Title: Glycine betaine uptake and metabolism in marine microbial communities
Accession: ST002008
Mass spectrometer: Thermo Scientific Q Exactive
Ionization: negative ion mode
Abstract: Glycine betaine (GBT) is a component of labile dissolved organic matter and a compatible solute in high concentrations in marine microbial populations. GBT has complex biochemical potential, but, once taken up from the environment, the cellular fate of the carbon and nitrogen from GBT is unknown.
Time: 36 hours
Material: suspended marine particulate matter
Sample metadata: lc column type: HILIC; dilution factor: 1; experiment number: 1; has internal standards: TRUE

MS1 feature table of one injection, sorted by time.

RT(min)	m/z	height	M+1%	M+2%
9.37	138.859	4.4e4	-	-
9.37	210.059	3.3e4	-	-
9.38	61.003	2.2e5	-	-
9.38	60.870	1.8e5	-	-
9.38	166.835	3.7e4	-	-
9.40	126.903	1.5e5	-	-
9.40	412.148	4.9e4	-	-
9.40	193.050	3.5e4	-	-
9.42	127.075	1.2e5	-	-
9.42	210.931	3.8e4	-	-
9.42	99.008	3.7e4	-	-
9.42	116.034	3.5e4	-	-
9.43	171.066	4.2e5	13	-
9.43	190.073	5.7e4	-	-
9.43	201.077	3.5e4	-	-
9.45	320.058	4.0e4	-	-
9.46	282.085	9.2e4	-	-
9.48	464.987	6.6e4	-	-
9.48	168.033	4.5e4	-	-
9.48	175.072	4.3e4	-	-
9.48	105.018	3.7e4	-	-
9.49	125.945	1.0e5	-	-
9.49	318.061	8.3e4	-	-
9.49	199.970	6.4e4	-	-
9.49	179.034	6.3e4	-	-
9.49	355.985	4.7e4	-	-
9.49	91.966	4.7e4	-	-
9.51	187.097	3.3e5	12	-
9.51	96.961	9.3e4	-	-
9.51	111.926	5.3e4	-	-
9.52	409.987	4.8e4	-	-
9.52	129.055	3.7e4	-	-
9.54	216.099	3.1e5	-	-
9.54	246.982	6.9e4	-	-
9.54	330.482	6.3e4	-	-
9.54	97.040	3.7e4	-	-
9.54	88.039	2.9e4	-	-
9.54	128.034	2.9e4	-	-
9.55	142.972	5.3e5	-	-
9.55	193.979	3.4e5	-	-
9.55	89.969	2.8e5	-	-
9.55	74.939	2.8e5	-	-
9.55	197.973	2.7e5	-	-
9.55	60.869	2.1e5	-	-
9.55	144.969	1.5e5	-	-
9.55	123.948	1.4e5	-	-
9.55	301.983	1.2e5	-	-
9.55	329.483	9.7e4	-	-
9.55	106.922	9.3e4	-	-
9.55	462.990	6.6e4	-	-
9.55	354.986	6.2e4	-	-
9.55	299.986	5.3e4	-	-
9.57	140.975	6.0e5	-	-
9.57	195.976	5.2e5	-	-
9.57	87.971	3.8e5	-	-
9.57	126.903	1.7e5	-	-
9.57	303.980	1.2e5	-	-
9.57	108.919	1.2e5	-	-
9.57	250.977	9.8e4	-	-
9.57	356.983	8.9e4	-	-
9.57	127.942	4.4e4	-	-
9.57	113.923	4.0e4	-	-
9.58	84.019	5.1e4	-	-
9.58	305.977	4.6e4	-	-
9.58	161.083	4.0e4	-	-
9.58	213.089	3.9e4	-	-
9.60	128.900	1.2e5	-	-
9.60	114.919	8.1e4	-	-
9.62	112.922	2.6e5	-	-
9.62	90.009	2.5e5	-	-
9.62	93.008	2.0e5	-	-
9.62	65.997	1.1e5	-	-
9.62	150.055	7.9e4	-	-
9.62	160.051	6.4e4	-	-
9.62	182.856	5.2e4	-	-
9.62	119.024	5.1e4	-	-
9.62	155.036	4.3e4	-	-
9.62	115.014	3.6e4	-	-
9.65	60.982	4.5e5	-	-
9.65	108.936	9.9e4	-	-
9.66	61.001	6.8e5	-	-
9.66	96.976	1.1e5	-	-
9.66	72.992	9.0e4	-	-
9.66	185.082	6.7e4	-	-
9.68	180.066	1.3e5	-	-
9.68	150.886	1.1e5	-	-
9.69	132.867	7.3e5	-	-
9.69	144.869	5.0e5	-	-
9.69	146.866	4.8e5	-	-
9.69	60.979	2.1e5	-	-
9.69	148.863	1.7e5	-	-
9.69	268.801	1.3e5	-	-
9.69	111.019	1.2e5	-	-
9.69	125.035	9.3e4	-	-
9.69	137.035	6.1e4	-	-
9.71	60.870	3.9e5	-	-
9.71	110.925	3.4e5	-	-
9.71	208.934	2.7e5	-	-
9.71	152.995	1.8e5	-	-
9.71	191.019	1.4e5	-	-
9.71	152.883	1.3e5	-	-
9.71	232.925	7.9e4	-	-
9.71	176.858	6.5e4	-	-
9.72	247.941	2.6e5	-	-
9.72	159.905	2.1e5	-	-
9.72	260.936	2.0e5	-	-
9.72	92.959	1.9e5	-	-
9.72	224.959	1.8e5	-	-
9.72	211.976	1.8e5	-	-
9.72	143.045	1.7e5	-	-
9.72	211.964	1.4e5	-	-
9.72	162.842	1.3e5	-	-
9.72	210.931	1.1e5	-	-
9.72	137.891	7.9e4	-	-
9.74	215.032	3.5e5	-	-
9.74	249.938	2.0e5	-	-
9.74	164.839	1.5e5	-	-
9.74	289.070	1.4e5	-	-
9.74	224.972	1.2e5	-	-
9.76	169.833	7.3e5	-	-
9.76	167.836	6.6e5	-	-
9.76	60.870	6.0e5	-	-
9.76	135.894	2.7e5	-	-
9.76	170.833	1.8e5	-	-
9.76	112.985	1.7e5	-	-
9.76	168.836	1.5e5	-	-
9.76	227.999	1.4e5	-	-
9.76	172.830	1.2e5	-	-
9.77	171.067	4.9e5	-	-
9.77	171.831	4.4e5	-	-
9.77	61.027	2.7e5	-	-
9.77	187.061	2.3e5	-	-
9.77	144.056	2.2e5	-	-
9.77	61.005	1.8e5	-	-
9.77	173.082	1.6e5	-	-
9.77	100.003	7.9e4	-	-
9.80	114.935	2.2e5	-	-
9.80	210.059	1.8e5	-	-
9.80	124.051	1.5e5	-	-
9.80	138.066	1.2e5	-	-
9.80	199.170	8.5e4	-	-
9.82	92.049	1.9e5	-	-
9.82	165.040	1.1e5	-	-
9.82	102.055	1.0e5	-	-
9.82	194.905	1.0e5	-	-
9.83	123.901	4.0e5	-	-
9.83	129.091	1.8e5	-	-
9.83	172.957	9.0e4	-	-
9.85	145.051	7.4e5	-	-
9.85	130.040	4.8e5	-	-
9.85	118.040	4.6e5	-	-
9.85	131.035	4.5e5	-	-
9.85	120.056	4.5e5	-	-
9.85	121.051	4.3e5	-	-
9.85	134.035	3.3e5	-	-
9.85	138.019	1.6e5	-	-
9.85	110.035	1.4e5	-	-
9.85	190.073	1.4e5	-	-
9.85	96.056	1.2e5	-	-
9.85	225.089	1.2e5	-	-
9.85	96.008	1.0e5	-	-
9.87	115.075	4.0e5	-	-
9.87	123.055	2.8e5	-	-
9.88	78.918	1.4e5	-	-
9.91	346.872	2.0e5	-	-
9.91	348.870	1.7e5	-	-
9.91	75.993	1.5e5	-	-
9.93	166.054	5.7e5	-	-
9.93	214.080	1.7e5	-	-
9.93	128.034	9.6e4	-	-
9.95	61.002	7.4e5	-	-
9.95	144.056	1.5e5	-	-
9.95	199.170	1.2e5	-	-
9.96	60.979	3.6e5	-	-
9.96	85.028	2.3e5	-	-
9.96	117.018	1.6e5	-	-
9.96	89.023	1.0e5	-	-
9.98	105.045	3.7e5	-	-
9.98	186.078	3.3e5	-	-
9.98	61.004	2.5e5	-	-
9.98	107.024	2.0e5	-	-
9.98	177.077	1.6e5	-	-
9.98	216.089	1.4e5	-	-
9.98	102.055	1.4e5	-	-
9.98	72.992	1.1e5	-	-
9.99	78.918	1.7e5	-	-
10.01	125.899	2.0e5	-	-
10.01	116.933	1.5e5	-	-
10.01	101.034	8.8e4	-	-
10.02	122.035	3.5e5	-	-
10.02	111.055	2.4e5	-	-
10.02	198.078	2.0e5	-	-
10.02	138.066	2.0e5	-	-
10.02	74.024	1.9e5	-	-
10.02	162.959	1.3e5	-	-
10.02	100.039	1.2e5	-	-
10.04	255.233	4.4e5	-	-
10.05	129.018	7.2e5	-	-
10.05	203.092	2.6e5	-	-
10.07	91.029	8.0e5	-	-
